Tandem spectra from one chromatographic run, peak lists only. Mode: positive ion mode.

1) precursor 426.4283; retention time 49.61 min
over 50%: 396.4187; 384.3824
4 to 15%: 426.4294; 378.4081; 114.0907; 408.4194; 308.3311; 324.3616; 326.3749; 340.3531; 366.3737; 95.0848
up to 4%: 116.1061; 380.3828

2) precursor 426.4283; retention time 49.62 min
over 50%: 409.3815
15 to 50%: 408.4516; 384.4311; 396.4891; 366.4255
up to 4%: 397.4336; 146.0810

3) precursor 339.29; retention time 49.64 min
over 50%: 265.2484; 247.2179
15 to 50%: 321.3375; 322.3346; 135.0748; 95.0888; 121.0867; 109.1040; 81.0989; 304.2817
4 to 15%: 111.0967; 97.1345; 163.1810; 151.1524; 123.1550; 139.1106; 267.3023; 125.0367; 191.2217; 177.2033; 93.1207; 107.1293; 137.1613; 283.2243; 303.2661; 205.2639
up to 4%: 195.2328; 212.9885

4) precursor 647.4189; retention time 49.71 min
over 50%: 591.3741
15 to 50%: 535.2765
4 to 15%: 479.2467; 629.5983; 536.3214; 592.3529
up to 4%: 480.2244; 423.1703; 506.5422

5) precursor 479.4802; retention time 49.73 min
over 50%: 461.4316; 151.1159
15 to 50%: 193.1757; 443.4187; 109.0608; 423.2166; 123.0964; 125.1035; 165.1197; 462.4079; 111.1113; 137.1111; 179.2241; 139.0874
4 to 15%: 191.1694; 153.1496; 435.4685; 233.1893; 460.4188; 207.1644; 235.2682; 419.4316; 424.2251; 275.2450; 417.4723; 177.1530; 319.3246; 317.3681

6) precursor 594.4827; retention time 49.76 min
over 50%: 104.1065; 594.4838
15 to 50%: 184.0729
up to 4%: 124.9993

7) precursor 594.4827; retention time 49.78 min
over 50%: 576.5579; 549.5449; 577.5655; 538.2897
15 to 50%: 585.3715; 559.5226
4 to 15%: 531.5682; 537.4076; 536.5197; 539.3361; 184.1067; 482.4326; 558.5664; 534.6059; 535.4995; 311.3141; 267.2402; 548.4758; 464.2779; 452.3253; 586.0816
up to 4%: 295.2061; 424.5076; 507.5669; 339.9852; 153.1681; 298.1305; 309.3745

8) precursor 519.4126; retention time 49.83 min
over 50%: 501.5291
4 to 15%: 463.4933; 502.4945; 483.5259; 151.1351; 461.5366
up to 4%: 475.5724; 407.4968

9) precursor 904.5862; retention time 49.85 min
over 50%: 887.7825; 886.8770
15 to 50%: 845.7133; 309.3309; 354.3817; 869.8658
4 to 15%: 896.0740; 752.9769; 617.0239; 805.7814; 627.5526; 551.5025; 846.8632; 608.2431; 657.2889; 273.1673; 638.6259; 420.3654; 842.1130; 808.0254; 603.6287; 876.3463; 508.4576; 577.4516; 719.6706; 741.6990; 806.7828; 667.5927

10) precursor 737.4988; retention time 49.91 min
over 50%: 552.3711
15 to 50%: 184.1900; 679.6025; 483.3567; 678.4854; 482.3981; 719.6937
4 to 15%: 718.9240; 720.6528; 185.1345; 639.4218; 702.5628; 690.6788; 680.4023; 711.4374; 596.7009; 439.3324; 709.4559; 578.5930; 676.6735; 471.3720; 511.6869; 579.4364; 708.6005; 725.6763; 376.2456; 225.0174; 491.4424

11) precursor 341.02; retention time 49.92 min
over 50%: 341.0167
4 to 15%: 324.9856
up to 4%: 326.9659

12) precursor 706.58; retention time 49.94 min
over 50%: 184.0728
4 to 15%: 185.0765; 186.0772; 124.9994

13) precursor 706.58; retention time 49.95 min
over 50%: 184.0408
15 to 50%: 185.0138; 186.0373
4 to 15%: 688.6074
up to 4%: 687.6870

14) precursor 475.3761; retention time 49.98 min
over 50%: 419.2827; 307.2404
15 to 50%: 457.4799; 321.2233; 141.1109; 155.1026; 303.2310; 289.1097; 335.2588; 85.1178; 169.2014; 317.2990
4 to 15%: 149.0752; 83.1099; 363.3389; 417.4473; 167.1638; 458.3991; 405.2876; 316.6819; 456.5565
up to 4%: 97.1059

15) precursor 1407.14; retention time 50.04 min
over 50%: 703.6792; 704.6021; 886.7825
15 to 50%: 887.6868
4 to 15%: 886.1733; 717.6448

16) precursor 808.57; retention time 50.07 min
over 50%: 184.0712
15 to 50%: 185.0661
4 to 15%: 649.4078; 650.5508; 678.5277; 621.4734; 762.7128; 186.0775; 666.6342; 694.5511
up to 4%: 537.4229

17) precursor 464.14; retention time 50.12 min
over 50%: 343.0148; 361.0252
15 to 50%: 431.0850; 149.0443
4 to 15%: 342.0174; 351.3225; 360.0274; 341.0204; 151.0419; 359.0313; 114.8895; 95.0844; 123.1168; 266.2373; 350.9331; 250.8444; 110.1415; 165.0267; 131.0392

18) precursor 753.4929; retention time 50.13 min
over 50%: 184.0729
15 to 50%: 146.9814; 570.4551; 649.4272
4 to 15%: 569.4531; 548.4753; 185.0767; 547.4744; 694.4438
up to 4%: 693.4525

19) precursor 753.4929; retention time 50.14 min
over 50%: 694.4445
15 to 50%: 707.5323; 693.5284; 183.9926
4 to 15%: 735.4330; 706.8371; 570.5272; 649.4853; 695.4382; 393.2259; 612.4520; 697.6469
up to 4%: 392.2108; 680.5076; 648.5312; 364.3839; 569.5458; 379.3967

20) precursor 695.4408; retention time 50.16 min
over 50%: 647.4625; 639.3799
15 to 50%: 475.3175; 419.1875
4 to 15%: 677.4849; 621.4127; 363.1638; 583.4109
up to 4%: 565.3500

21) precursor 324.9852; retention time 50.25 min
over 50%: 307.2757
15 to 50%: 289.3255; 267.2620; 280.1445
4 to 15%: 269.2762; 137.1446; 279.3349; 261.2762; 293.2951; 233.2245; 308.2643; 239.2245; 139.1588; 266.2901; 296.2719; 191.2045; 211.1277; 167.1555; 223.1054; 209.1914; 235.2198; 155.1783
up to 4%: 165.0177; 193.1657; 255.2663; 121.1142

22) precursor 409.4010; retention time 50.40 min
over 50%: 391.3824
4 to 15%: 373.3806; 353.2514; 392.4550; 325.3735; 227.2766; 297.2500; 255.1875; 311.2395; 269.2907; 339.3755; 283.3335; 123.1487; 241.1792; 223.2542
up to 4%: 367.2957; 125.1541; 213.1955; 351.2820

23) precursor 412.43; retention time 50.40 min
over 50%: 394.4030; 300.3252
15 to 50%: 301.1396; 338.3409
4 to 15%: 95.0851; 282.3148; 370.4008; 384.4177; 356.3865; 324.9863; 96.0885; 189.0152; 382.4002; 326.3763
up to 4%: 97.1015

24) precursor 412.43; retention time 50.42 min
over 50%: 394.4829
15 to 50%: 300.3476
4 to 15%: 301.3235

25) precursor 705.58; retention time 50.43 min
over 50%: 184.0728
15 to 50%: 185.0763
4 to 15%: 186.0770

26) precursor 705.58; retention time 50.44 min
over 50%: 184.0674
15 to 50%: 185.1060; 687.6046
4 to 15%: 186.0520

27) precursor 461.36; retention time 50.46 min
over 50%: 289.1357; 303.1464; 155.1687; 141.1422
15 to 50%: 445.0617; 99.0963; 307.2623; 321.2769; 149.0501
4 to 15%: 443.4561; 195.1462
up to 4%: 177.2255; 405.3543

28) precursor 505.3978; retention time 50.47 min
over 50%: 487.4240
4 to 15%: 488.5493; 447.4393; 296.3363; 449.4236; 469.4760; 497.0614; 136.9319; 448.4381; 393.2328
up to 4%: 209.2002; 459.5310; 431.4993; 205.1270; 420.2962; 403.4507; 460.5234; 195.1461; 377.3959; 333.3094; 251.1375

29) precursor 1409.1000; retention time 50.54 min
over 50%: 889.7517; 706.6395; 703.6987
15 to 50%: 889.0179; 704.7031; 705.9045
4 to 15%: 887.7983; 720.6661; 886.7434; 890.6892
up to 4%: 707.6041; 717.6923

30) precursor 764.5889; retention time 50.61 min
over 50%: 706.5577; 579.6107; 623.5645
15 to 50%: 184.0388
4 to 15%: 578.5814; 577.6252
up to 4%: 746.8946

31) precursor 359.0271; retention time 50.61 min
over 50%: 265.0246; 191.1767
15 to 50%: 109.1013; 130.9823; 120.1021; 198.8688; 121.1004

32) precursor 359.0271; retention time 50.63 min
over 50%: 341.3785
15 to 50%: 191.2292; 303.2736; 267.3022; 233.2866; 313.3890; 109.1276; 350.1867; 271.3036; 316.9344; 342.3750
4 to 15%: 177.1953; 257.3232; 201.0688; 263.1168; 340.3932; 135.0816; 299.0331; 284.6898; 121.1031; 219.0998; 253.1786; 123.1040; 300.3477; 251.2669; 302.3517; 296.3490; 323.2426

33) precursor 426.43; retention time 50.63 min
over 50%: 408.4186; 396.4185; 384.3832
15 to 50%: 426.4284
4 to 15%: 378.4096; 146.0820; 116.0702
up to 4%: 266.2846; 111.1164

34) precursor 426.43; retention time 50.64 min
over 50%: 409.3769; 408.4266
15 to 50%: 384.4090; 396.4594
4 to 15%: 380.4091; 391.4077
up to 4%: 339.3076; 146.0646; 370.3650

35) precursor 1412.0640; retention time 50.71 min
over 50%: 706.6532
15 to 50%: 707.5750
4 to 15%: 720.6158; 889.6631; 721.6047; 890.6960; 891.7083
up to 4%: 708.5554

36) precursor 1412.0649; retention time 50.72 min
over 50%: 706.6141
4 to 15%: 890.6936; 720.5783; 891.6826; 707.5704; 889.7484; 705.8775; 704.6807; 708.5758; 703.6862
up to 4%: 892.6689

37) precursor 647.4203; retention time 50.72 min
over 50%: 647.4205
15 to 50%: 591.3586; 535.2958
4 to 15%: 479.2332
up to 4%: 423.1705

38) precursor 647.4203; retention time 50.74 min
over 50%: 591.3979
4 to 15%: 535.3061; 479.2690

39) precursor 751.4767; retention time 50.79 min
over 50%: 184.0729; 647.4204
4 to 15%: 185.0765

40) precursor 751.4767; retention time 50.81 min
over 50%: 705.5106
15 to 50%: 647.4965; 184.0429

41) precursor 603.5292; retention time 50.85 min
over 50%: 603.5320; 95.0850
15 to 50%: 265.2516; 109.1007; 135.1165; 121.1007; 97.1006; 149.1320; 247.2415; 111.1163; 123.1164
4 to 15%: 107.0851; 93.0693; 163.1477; 151.1476; 165.1632; 137.1320; 153.1269
up to 4%: 177.1633; 191.1789; 111.0798; 139.1113; 125.1323; 113.0954; 125.0955; 97.0643; 179.1787; 167.1427

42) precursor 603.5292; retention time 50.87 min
over 50%: 265.2576
15 to 50%: 585.5809; 321.3197; 247.2543; 529.5795
4 to 15%: 135.1472; 149.1270; 547.5782; 586.4798; 339.3165; 545.5445; 303.3100
up to 4%: 151.1835; 163.0805; 530.6261; 567.5061

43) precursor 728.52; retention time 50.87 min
over 50%: 146.9813; 523.4703
15 to 50%: 545.4517; 184.0729
4 to 15%: 669.4413; 441.2361
up to 4%: 413.2052; 544.4949; 95.0850

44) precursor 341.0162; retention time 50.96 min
over 50%: 341.0167
15 to 50%: 324.9856
up to 4%: 326.9656; 91.0568

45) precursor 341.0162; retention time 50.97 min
over 50%: 324.9605; 325.9696
4 to 15%: 323.1479; 305.2169
up to 4%: 73.0386

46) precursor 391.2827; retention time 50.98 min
over 50%: 149.0118; 279.1749
15 to 50%: 113.1308; 167.0727
4 to 15%: 261.0362; 373.3847

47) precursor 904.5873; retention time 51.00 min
over 50%: 886.8572; 887.7471
15 to 50%: 845.8575; 720.7079; 719.9333; 802.7625; 700.1409; 721.7021; 869.0505; 679.8115; 822.7852; 644.7447; 627.5113; 828.0362; 885.8738; 895.2405; 598.5684; 872.8179; 611.7151; 888.4623; 385.4150; 227.1221; 477.5398; 731.0464; 337.2451; 668.7765
4 to 15%: 876.8632; 361.2630

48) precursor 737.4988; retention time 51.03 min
over 50%: 184.0729
4 to 15%: 185.0769; 605.3738; 661.4387; 552.5097; 656.6216
up to 4%: 195.0910; 372.1419; 220.1926; 118.1386

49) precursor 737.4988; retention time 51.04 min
over 50%: 679.5615; 552.5377
15 to 50%: 184.0416
4 to 15%: 551.6243; 719.6783; 226.1926; 718.9401; 720.7028; 639.5095; 483.4719; 678.6231; 482.4688; 677.6864; 185.1530
up to 4%: 727.9448; 661.5633; 681.6618; 226.9921; 595.8519; 691.3651; 596.6451

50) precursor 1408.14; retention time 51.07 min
over 50%: 704.6005; 887.6799; 703.5997
15 to 50%: 886.6826; 705.5903; 888.6777
4 to 15%: 718.5922
up to 4%: 717.6019; 686.5902

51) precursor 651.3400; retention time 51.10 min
over 50%: 634.3188; 595.3661; 295.2698; 321.9612
15 to 50%: 633.5488; 594.3772
4 to 15%: 277.2263; 341.3853; 593.7062; 538.1562; 539.3391; 309.2552
up to 4%: 632.1052

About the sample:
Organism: Homo sapiens
Acquired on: LTQ Orbitrap Velos
Sample: treatment: icMERS-CoV infection; extract: MPLEx chloroform phase (lipids); material: primary human microvascular endothelial cells; time: 12 h; method: lipidomics, positive mode, HSS T3 column, LTQ Orbitrap Velos
Study: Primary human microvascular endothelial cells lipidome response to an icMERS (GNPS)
